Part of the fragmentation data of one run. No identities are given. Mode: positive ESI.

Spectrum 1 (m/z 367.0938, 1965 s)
{97.0199, 5}
{111.1338, 3}
{123.0454, 7}
{125.0839, 4}
{135.1251, 3}
{163.1610, 4}
{167.1383, 6}
{191.2224, 4}
{205.1626, 5}
{223.2136, 3}
{241.2594, 6}
{245.1983, 3}
{255.2302, 4}
{293.3033, 4}
{297.2692, 6}
{305.3657, 5}
{307.1954, 17}
{308.3595, 8}
{309.0834, 100}
{310.1977, 4}
{311.2479, 14}
{321.3587, 6}
{323.2889, 3}
{331.4064, 18}
{340.1225, 48}
{348.4234, 8}
{349.3453, 87}
{350.3224, 4}

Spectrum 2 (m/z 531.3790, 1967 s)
{92.0568, 6}
{124.8891, 6}
{137.1754, 5}
{140.1058, 12}
{155.8963, 6}
{164.9207, 21}
{167.8871, 6}
{213.0303, 11}
{229.8679, 6}
{232.1116, 6}
{263.0006, 6}
{298.2781, 6}
{298.3697, 6}
{307.1074, 12}
{363.1651, 52}
{390.1000, 6}
{405.7764, 8}
{419.1962, 100}
{462.1812, 8}
{465.7951, 7}

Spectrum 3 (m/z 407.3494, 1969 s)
{97.0005, 6}
{111.1064, 10}
{123.1271, 7}
{136.9652, 6}
{151.1031, 4}
{165.0035, 6}
{183.0381, 8}
{207.0646, 5}
{239.2533, 9}
{249.1057, 4}
{257.3239, 4}
{276.9990, 17}
{279.1835, 6}
{295.0970, 87}
{307.3450, 4}
{309.3123, 6}
{319.2941, 5}
{345.2611, 5}
{347.3219, 72}
{348.2392, 4}
{349.2742, 17}
{351.3363, 16}
{361.7667, 5}
{364.1952, 10}
{365.2958, 8}
{371.3215, 10}
{389.3262, 100}
{390.4115, 9}

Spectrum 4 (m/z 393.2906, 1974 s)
{71.0363, 16}
{72.1038, 6}
{113.1224, 25}
{114.0023, 15}
{115.0892, 4}
{148.9105, 80}
{149.9361, 71}
{150.9265, 53}
{165.1967, 3}
{166.9939, 10}
{168.0046, 16}
{168.9804, 13}
{233.2111, 3}
{235.2188, 3}
{261.0557, 6}
{262.1553, 9}
{263.1925, 13}
{279.1780, 25}
{280.1598, 64}
{281.1807, 100}
{333.4059, 8}
{335.3367, 31}
{337.3015, 6}
{352.2896, 4}
{357.3752, 7}
{361.3562, 7}
{375.3477, 55}
{376.2543, 55}

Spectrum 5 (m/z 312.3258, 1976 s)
{70.9260, 4}
{81.0907, 3}
{85.0612, 4}
{96.1037, 3}
{97.1289, 7}
{109.1308, 3}
{111.1189, 4}
{112.1175, 3}
{123.1250, 5}
{124.1022, 5}
{125.1666, 2}
{140.1259, 2}
{166.0451, 2}
{200.1099, 2}
{235.2806, 2}
{238.2785, 9}
{239.2141, 27}
{240.2025, 92}
{240.9195, 2}
{253.2520, 12}
{254.2806, 2}
{256.2919, 13}
{257.2942, 3}
{271.0716, 3}
{276.2515, 5}
{294.2745, 24}
{295.2614, 14}
{312.3236, 100}

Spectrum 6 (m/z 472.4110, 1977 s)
{99.0146, 5}
{102.1220, 4}
{164.9892, 9}
{166.0588, 8}
{223.1746, 6}
{251.1947, 8}
{252.1117, 17}
{287.0575, 4}
{329.2003, 38}
{330.3354, 9}
{332.2856, 6}
{337.3517, 6}
{345.1989, 67}
{346.1738, 100}
{350.1702, 6}
{369.3519, 9}
{387.2687, 25}
{388.1400, 5}
{400.3848, 11}
{409.2820, 23}
{412.2185, 7}
{414.2926, 17}
{415.2415, 7}
{416.3064, 11}
{417.2919, 44}
{427.3192, 19}
{454.3892, 54}
{455.3983, 36}

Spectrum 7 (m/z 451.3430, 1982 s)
{123.0612, 3}
{155.0344, 3}
{181.1967, 3}
{183.1209, 5}
{215.2053, 3}
{223.1948, 4}
{239.1405, 3}
{261.1943, 4}
{265.2976, 3}
{279.3313, 3}
{283.2060, 10}
{289.2979, 3}
{301.3723, 4}
{319.3576, 5}
{323.3568, 3}
{329.2863, 3}
{353.3521, 3}
{369.2648, 11}
{377.3860, 4}
{391.4683, 14}
{392.3440, 15}
{395.4535, 8}
{406.4233, 10}
{408.3688, 3}
{409.4552, 7}
{410.2737, 7}
{415.4458, 7}
{433.4380, 100}

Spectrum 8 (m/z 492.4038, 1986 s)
{129.0023, 7}
{135.9200, 7}
{141.1465, 10}
{169.1153, 11}
{184.1430, 8}
{262.3171, 8}
{265.2558, 7}
{274.2080, 7}
{322.3970, 13}
{330.3274, 8}
{372.3292, 8}
{373.2211, 7}
{404.4004, 9}
{407.3319, 20}
{408.1594, 13}
{419.2188, 9}
{427.8446, 7}
{429.5033, 13}
{432.3643, 24}
{446.5420, 9}
{447.4651, 52}
{460.5458, 17}
{464.4226, 13}
{471.4068, 15}
{474.5146, 100}
{475.4753, 100}
{482.9807, 13}
{484.0109, 11}

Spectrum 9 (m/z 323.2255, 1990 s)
{95.0295, 8}
{97.1077, 9}
{111.1131, 19}
{123.0191, 7}
{125.0905, 10}
{137.1533, 6}
{139.0820, 6}
{153.0310, 6}
{155.1107, 6}
{165.1874, 14}
{167.2007, 6}
{179.1982, 6}
{197.2024, 6}
{207.1667, 6}
{209.2224, 9}
{221.1947, 6}
{225.0757, 12}
{235.1950, 6}
{239.1355, 7}
{241.2119, 11}
{263.1630, 22}
{265.3053, 57}
{267.2984, 15}
{277.2269, 11}
{279.2741, 7}
{281.2530, 26}
{305.3650, 100}
{306.2456, 6}

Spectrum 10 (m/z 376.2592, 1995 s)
{89.0399, 6}
{137.1209, 7}
{169.1232, 8}
{178.1965, 6}
{183.8348, 5}
{206.8967, 10}
{220.1039, 5}
{226.1615, 6}
{274.2895, 5}
{292.1297, 20}
{293.3112, 29}
{294.3295, 5}
{302.3288, 10}
{306.2733, 5}
{316.2665, 12}
{317.1125, 33}
{318.1097, 7}
{321.2163, 8}
{331.0913, 21}
{332.1474, 7}
{339.0899, 4}
{341.3097, 6}
{342.3789, 4}
{344.3844, 8}
{353.2072, 7}
{358.4065, 100}
{359.3767, 80}
{360.2625, 8}

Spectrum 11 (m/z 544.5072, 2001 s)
{140.1103, 6}
{154.0016, 22}
{182.1762, 2}
{293.3311, 6}
{319.2727, 2}
{383.3552, 2}
{398.2771, 2}
{405.3964, 56}
{406.4199, 9}
{413.3189, 56}
{431.4906, 11}
{432.4492, 100}
{433.4765, 20}
{439.4224, 5}
{459.3185, 3}
{463.5087, 3}
{468.3170, 3}
{484.5439, 5}
{485.4341, 3}
{487.5318, 3}
{488.4703, 10}
{497.4720, 3}
{499.5021, 7}
{501.5520, 2}
{508.5256, 2}
{509.4387, 6}
{526.4825, 21}
{527.3960, 22}

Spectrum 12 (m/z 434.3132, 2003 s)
{110.9305, 5}
{150.0891, 9}
{167.1438, 7}
{201.2414, 6}
{207.1976, 7}
{218.1871, 4}
{294.3338, 10}
{307.3442, 7}
{321.0488, 16}
{323.0578, 23}
{325.1251, 15}
{345.9381, 5}
{348.9260, 5}
{358.3963, 7}
{371.3893, 5}
{373.6887, 5}
{374.3318, 8}
{376.3447, 33}
{378.3737, 18}
{391.4482, 5}
{392.3750, 9}
{393.4442, 7}
{394.3589, 4}
{398.4046, 6}
{399.4088, 10}
{402.4610, 5}
{406.3189, 5}
{416.4681, 100}

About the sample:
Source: Homo sapiens
Acquired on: LTQ Orbitrap Velos
Preparation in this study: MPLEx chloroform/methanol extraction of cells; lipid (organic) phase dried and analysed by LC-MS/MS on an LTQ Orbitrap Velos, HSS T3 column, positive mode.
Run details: method: lipidomics LC-MS/MS, positive mode, HSS T3, LTQ Orbitrap Velos; time: 0 h; treatment: icMERS-CoV infection; material: primary lung fibroblasts
Title: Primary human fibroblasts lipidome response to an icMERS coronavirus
